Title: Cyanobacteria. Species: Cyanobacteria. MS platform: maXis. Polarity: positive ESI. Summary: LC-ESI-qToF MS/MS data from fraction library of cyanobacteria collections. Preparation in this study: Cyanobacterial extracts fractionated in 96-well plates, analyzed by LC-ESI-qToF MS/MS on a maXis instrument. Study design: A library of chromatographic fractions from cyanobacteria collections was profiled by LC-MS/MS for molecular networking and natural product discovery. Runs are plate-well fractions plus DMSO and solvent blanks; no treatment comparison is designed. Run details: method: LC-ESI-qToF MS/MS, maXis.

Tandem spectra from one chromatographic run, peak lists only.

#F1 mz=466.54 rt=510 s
466.53 <100>
447.82 <61>
448.32 <57>
448.83 <12>
463.27 <8>
239.16 <6>
446.82 <5>
262.93 <5>
288.93 <5>
278.89 <5>
105.07 <5>
237.09 <5>
253.17 <5>
340.76 <5>
463.09 <5>
464.28 <5>
189.16 <4>
298.20 <4>
375.86 <4>
393.87 <4>
463.32 <4>
291.20 <4>
354.92 <4>
376.25 <4>
463.80 <4>
466.64 <4>
425.05 <4>
448.43 <4>

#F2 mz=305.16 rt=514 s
305.16 <100>
305.20 <12>
305.21 <7>
229.15 <7>
135.02 <6>
99.25 <6>
121.79 <6>
151.08 <6>
284.95 <6>
194.87 <6>
281.36 <6>
303.19 <6>
138.09 <6>
233.12 <6>
303.14 <6>
209.53 <5>
205.05 <5>
235.88 <5>
247.89 <5>
262.86 <5>
98.79 <5>
225.93 <5>
205.10 <5>
248.07 <5>

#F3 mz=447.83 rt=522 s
447.82 <100>
350.22 <8>
398.78 <7>
131.02 <7>
318.88 <7>
388.62 <7>
446.12 <6>
447.60 <6>
242.93 <6>
293.18 <6>
427.92 <6>
127.12 <6>
214.63 <6>
226.95 <5>
312.85 <5>
429.26 <5>
342.19 <5>
380.25 <5>
167.55 <5>
243.94 <5>
227.95 <5>
292.15 <5>
354.23 <5>
371.21 <5>
224.91 <5>
430.90 <5>
446.03 <5>
250.18 <5>

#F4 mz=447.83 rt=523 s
447.82 <100>
446.29 <10>
439.32 <8>
249.64 <6>
144.07 <6>
167.03 <6>
430.75 <6>
262.02 <6>
210.11 <5>
243.93 <5>
272.71 <5>
379.12 <5>
405.77 <5>
446.26 <5>
275.10 <5>
366.16 <5>
272.62 <5>
437.64 <5>
122.93 <5>
158.99 <5>
172.09 <5>
260.88 <5>
310.17 <5>
422.27 <5>
140.99 <4>
292.91 <4>
403.12 <4>
226.95 <4>

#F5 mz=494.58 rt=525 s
494.56 <100>
288.92 <17>
226.95 <10>
373.74 <5>
263.14 <5>
288.98 <5>
415.31 <5>
394.23 <4>
486.34 <4>
492.33 <4>
254.13 <4>
241.09 <4>
297.17 <4>
455.30 <4>
472.79 <4>
183.98 <4>
296.08 <4>
359.96 <4>
362.93 <4>
428.89 <4>
494.50 <3>
124.00 <3>
442.83 <3>
276.15 <3>
360.84 <3>
460.80 <3>
425.88 <3>
70.65 <3>

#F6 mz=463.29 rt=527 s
449.37 <100>
166.09 <92>
463.29 <85>
415.13 <77>
460.78 <77>
226.95 <74>
450.33 <74>
399.79 <73>
439.83 <73>
420.32 <71>
438.16 <71>
366.28 <69>
70.76 <68>
184.89 <68>
242.29 <68>
460.30 <68>
239.92 <65>
356.93 <63>
461.24 <58>
182.05 <56>
443.17 <56>
445.18 <56>
449.34 <39>

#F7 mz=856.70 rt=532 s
694.64 <100>
695.64 <42>
676.62 <15>
856.69 <12>
262.25 <11>
696.64 <9>
677.62 <7>
280.26 <6>
298.27 <6>
263.24 <3>
640.61 <3>
678.63 <3>
316.28 <3>
697.64 <2>
226.95 <2>
245.23 <2>
281.27 <2>
480.41 <2>
641.60 <2>
658.62 <1>
696.72 <1>
839.67 <1>
183.18 <1>
439.40 <1>
554.88 <1>
694.45 <1>
467.55 <1>

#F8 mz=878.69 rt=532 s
878.67 <100>
876.66 <3>
876.17 <3>
500.32 <2>
494.56 <2>
107.96 <2>
306.14 <2>
875.66 <2>
769.21 <2>
200.95 <2>
497.34 <2>
782.79 <2>
249.98 <2>
338.82 <2>
700.62 <2>
297.11 <2>
440.09 <2>
451.38 <2>
217.12 <1>
676.89 <1>
811.92 <1>
878.52 <1>
265.96 <1>
304.12 <1>
306.85 <1>
832.61 <1>
57.49 <1>
395.21 <1>

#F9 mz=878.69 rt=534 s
878.67 <100>
876.17 <3>
226.95 <2>
875.65 <2>
716.62 <1>
500.32 <1>
608.88 <1>
792.83 <1>
318.15 <1>
205.10 <1>
688.74 <1>
447.77 <1>
837.55 <1>
876.06 <1>
299.06 <1>
336.91 <1>
795.13 <1>
867.44 <1>
878.39 <1>
878.90 <1>
876.74 <1>
877.19 <1>
682.42 <1>
298.26 <1>
777.74 <1>
501.32 <1>
628.83 <1>
404.91 <1>

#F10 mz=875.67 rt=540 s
683.13 <100>
203.05 <87>
226.95 <87>
670.87 <87>
496.56 <85>
804.42 <81>
362.93 <79>
414.87 <77>
621.95 <77>
796.12 <75>
861.61 <75>
329.24 <73>
873.55 <73>
198.09 <69>
813.45 <69>
430.92 <67>
527.83 <67>
604.59 <67>
832.79 <67>
841.57 <67>
875.65 <58>

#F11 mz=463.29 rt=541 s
463.28 <100>
461.18 <41>
461.27 <41>
431.79 <39>
460.32 <39>
439.84 <38>
237.13 <36>
414.30 <35>
448.85 <35>
242.29 <33>
245.61 <33>
219.11 <32>
337.17 <31>
394.21 <31>
367.21 <30>
460.77 <28>

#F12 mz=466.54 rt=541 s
466.53 <100>
447.82 <40>
448.32 <26>
448.82 <7>
449.32 <6>
463.77 <4>
464.31 <4>
264.92 <3>
421.77 <3>
413.29 <3>
463.28 <3>
433.77 <3>
109.99 <3>
294.73 <3>
450.32 <3>
456.81 <3>
252.19 <3>
265.96 <3>
383.79 <3>
422.87 <3>
159.00 <2>
373.22 <2>
309.21 <2>
376.24 <2>
422.92 <2>
427.32 <2>
466.31 <2>
294.18 <2>

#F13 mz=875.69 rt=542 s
875.67 <100>
226.95 <94>
672.90 <80>
846.39 <76>
423.09 <74>
61.57 <73>
437.20 <71>
613.52 <67>
640.85 <67>
859.27 <64>
395.92 <62>
817.90 <62>
847.07 <59>
327.93 <58>
430.91 <56>
706.82 <56>
722.09 <56>
242.91 <55>
792.14 <55>
693.81 <53>
875.46 <53>

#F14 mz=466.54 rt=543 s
466.53 <100>
447.82 <38>
448.32 <18>
448.83 <16>
466.32 <10>
242.28 <4>
466.81 <4>
409.34 <3>
447.12 <3>
462.96 <3>
463.19 <3>
464.28 <3>
405.24 <3>
451.76 <3>
316.20 <3>
449.80 <3>
134.02 <3>
204.04 <3>
171.49 <3>
222.06 <3>
463.27 <3>
268.69 <3>
418.77 <3>
113.13 <2>
433.79 <2>
449.32 <2>
395.83 <2>
466.26 <2>

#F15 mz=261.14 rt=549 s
261.13 <100>
259.11 <11>
259.29 <8>
259.02 <7>
199.63 <6>
199.13 <5>
56.70 <5>
182.88 <5>
207.06 <4>
131.00 <4>
133.01 <4>
208.14 <4>
240.13 <4>
178.98 <4>
198.00 <4>
210.13 <4>
125.13 <4>
217.64 <4>
147.07 <3>
188.98 <3>
49.36 <3>
220.10 <3>
132.00 <3>
259.08 <2>

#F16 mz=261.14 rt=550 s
261.13 <100>
259.28 <8>
259.12 <7>
208.13 <6>
261.02 <6>
217.76 <5>
100.86 <5>
163.95 <5>
241.31 <4>
248.31 <4>
217.15 <4>
258.29 <4>
258.26 <4>
259.16 <4>
190.89 <4>
65.99 <3>

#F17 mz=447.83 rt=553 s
447.82 <100>
427.35 <8>
446.28 <8>
446.09 <7>
243.94 <7>
265.14 <6>
105.11 <6>
366.19 <6>
381.35 <6>
430.45 <6>
446.19 <6>
266.10 <6>
445.28 <6>
128.96 <6>
158.99 <6>
243.97 <6>
265.62 <6>
446.12 <6>
448.13 <6>
376.88 <6>
107.96 <6>
132.99 <5>
401.12 <5>
334.22 <5>
363.71 <5>
389.30 <5>
417.27 <5>
425.21 <5>

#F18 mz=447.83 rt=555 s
447.82 <100>
445.29 <12>
446.17 <9>
441.77 <8>
246.56 <8>
219.63 <7>
446.28 <7>
258.65 <7>
406.17 <7>
311.92 <6>
408.20 <6>
303.09 <6>
404.30 <6>
446.22 <6>
158.99 <6>
198.11 <6>
226.95 <6>
286.64 <6>
273.70 <5>
363.05 <5>
448.18 <5>
445.24 <5>
141.13 <5>
158.96 <5>
221.99 <5>
381.29 <5>
147.01 <5>
169.16 <5>

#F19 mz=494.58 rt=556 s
494.56 <100>
288.92 <16>
226.96 <11>
151.10 <5>
381.29 <5>
463.28 <5>
492.55 <5>
491.31 <5>
457.81 <4>
386.24 <4>
242.28 <4>
425.14 <4>
460.78 <3>
309.19 <3>
354.20 <3>
464.28 <3>
494.31 <3>
359.25 <3>
271.32 <3>
446.63 <3>
280.12 <3>
289.93 <3>
447.82 <3>
382.82 <3>
264.11 <3>
289.44 <3>
292.91 <3>
491.27 <3>

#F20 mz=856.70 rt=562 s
694.63 <100>
695.64 <34>
676.62 <12>
696.64 <9>
856.68 <9>
262.25 <7>
280.26 <7>
263.24 <4>
298.28 <4>
677.63 <4>
245.22 <2>
658.62 <2>
697.64 <2>
281.27 <2>
316.28 <1>
694.45 <1>
219.21 <1>
396.39 <1>
583.89 <1>
494.56 <1>
678.62 <1>
641.60 <1>
839.67 <1>
226.95 <1>

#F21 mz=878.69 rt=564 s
878.67 <100>
200.95 <2>
878.78 <2>
608.87 <2>
875.65 <2>
226.95 <2>
699.61 <1>
878.92 <1>
876.66 <1>
216.92 <1>
325.08 <1>
422.89 <1>
447.81 <1>
829.70 <1>
365.87 <1>
679.06 <1>
741.88 <1>
234.22 <1>
430.92 <1>
437.18 <1>
716.68 <1>
174.03 <1>
595.87 <1>
701.72 <1>
860.69 <1>
468.90 <1>
512.85 <1>
878.47 <1>

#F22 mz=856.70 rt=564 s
694.63 <100>
695.63 <41>
262.25 <32>
676.62 <30>
280.26 <14>
856.69 <13>
677.62 <12>
298.28 <10>
696.64 <9>
263.25 <7>
678.63 <6>
281.27 <6>
640.60 <6>
299.28 <6>
316.28 <5>
641.60 <5>
658.61 <5>
642.62 <4>
498.90 <3>
207.18 <3>
68.82 <3>
694.51 <3>
308.26 <3>
98.10 <3>
312.26 <3>
243.96 <3>
420.39 <3>
109.09 <3>

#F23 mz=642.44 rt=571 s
642.42 <100>
640.44 <28>
639.41 <21>
639.93 <20>
226.95 <18>
288.94 <15>
640.59 <11>
628.59 <8>
166.59 <8>
358.27 <8>
572.90 <8>
305.18 <7>
311.32 <7>
393.32 <7>
578.35 <7>
469.77 <6>
510.89 <6>
381.22 <6>
572.76 <6>
631.43 <6>
372.90 <6>
627.76 <6>
634.04 <6>
640.52 <6>
642.37 <6>
390.86 <6>
439.18 <6>
458.95 <6>

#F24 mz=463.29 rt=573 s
463.28 <100>
226.95 <45>
145.91 <41>
115.31 <38>
200.94 <28>
263.86 <28>
288.93 <28>
439.82 <28>
221.86 <28>
328.94 <28>
461.25 <26>

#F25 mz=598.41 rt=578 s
598.40 <100>
595.37 <30>
596.39 <13>
596.44 <12>
461.27 <9>
598.78 <9>
369.31 <9>
227.95 <9>
587.41 <8>
598.32 <8>
226.94 <8>
598.28 <8>
416.26 <8>
588.41 <8>
293.11 <8>
488.91 <8>
340.36 <7>
488.78 <7>
588.90 <7>
595.14 <7>
347.88 <7>
598.65 <7>
158.96 <7>
459.20 <7>
263.10 <7>
362.94 <6>
596.59 <6>
153.33 <6>

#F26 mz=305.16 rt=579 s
305.16 <100>
303.14 <20>
303.09 <10>
99.94 <9>
227.71 <9>
305.26 <9>
196.98 <7>
207.10 <7>
171.99 <7>
303.18 <7>
58.59 <7>
245.07 <7>
48.99 <6>
149.02 <6>
258.90 <6>
237.14 <6>
287.23 <6>
305.30 <6>
53.64 <6>

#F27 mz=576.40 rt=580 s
576.38 <100>
573.90 <12>
573.33 <9>
226.96 <8>
442.86 <8>
439.24 <7>
574.40 <7>
245.15 <6>
573.42 <6>
211.12 <6>
542.84 <6>
567.38 <6>
439.87 <6>
178.11 <5>
455.72 <5>
545.34 <5>
380.78 <5>
391.01 <5>
470.86 <5>
496.57 <5>
430.90 <5>
448.32 <5>
576.60 <5>
566.89 <5>
573.55 <5>
436.84 <5>
449.41 <5>
440.86 <4>

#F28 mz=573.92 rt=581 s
573.90 <100>
53.13 <47>
531.43 <45>
284.38 <45>
166.08 <41>
470.39 <40>
461.41 <39>
508.48 <38>
553.34 <34>
572.30 <34>
253.13 <34>
570.33 <33>
178.12 <32>
288.91 <32>
438.86 <30>
511.82 <30>
356.90 <29>
371.17 <29>
540.49 <29>
571.31 <28>

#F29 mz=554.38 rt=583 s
554.37 <100>
226.95 <12>
551.35 <12>
551.89 <10>
552.36 <10>
282.89 <6>
352.89 <6>
554.28 <6>
232.13 <5>
552.29 <5>
512.67 <5>
507.08 <4>
420.92 <4>
543.89 <4>
549.38 <4>
554.08 <4>
156.18 <4>
271.16 <4>
554.03 <4>
217.16 <3>
281.94 <3>
536.47 <3>
506.52 <3>
281.91 <3>
374.92 <3>
439.19 <3>
543.37 <3>
551.30 <3>

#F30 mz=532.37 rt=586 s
532.36 <100>
530.52 <17>
530.39 <11>
529.37 <6>
532.53 <5>
226.95 <5>
465.22 <5>
521.37 <5>
254.14 <4>
530.82 <4>
175.14 <4>
115.11 <4>
276.16 <4>
183.07 <4>
188.10 <4>
317.24 <4>
380.27 <4>
525.28 <3>
254.65 <3>
395.22 <3>
402.80 <3>
418.13 <3>
117.04 <3>
529.82 <3>
327.93 <3>
528.53 <3>
398.82 <3>
529.32 <3>
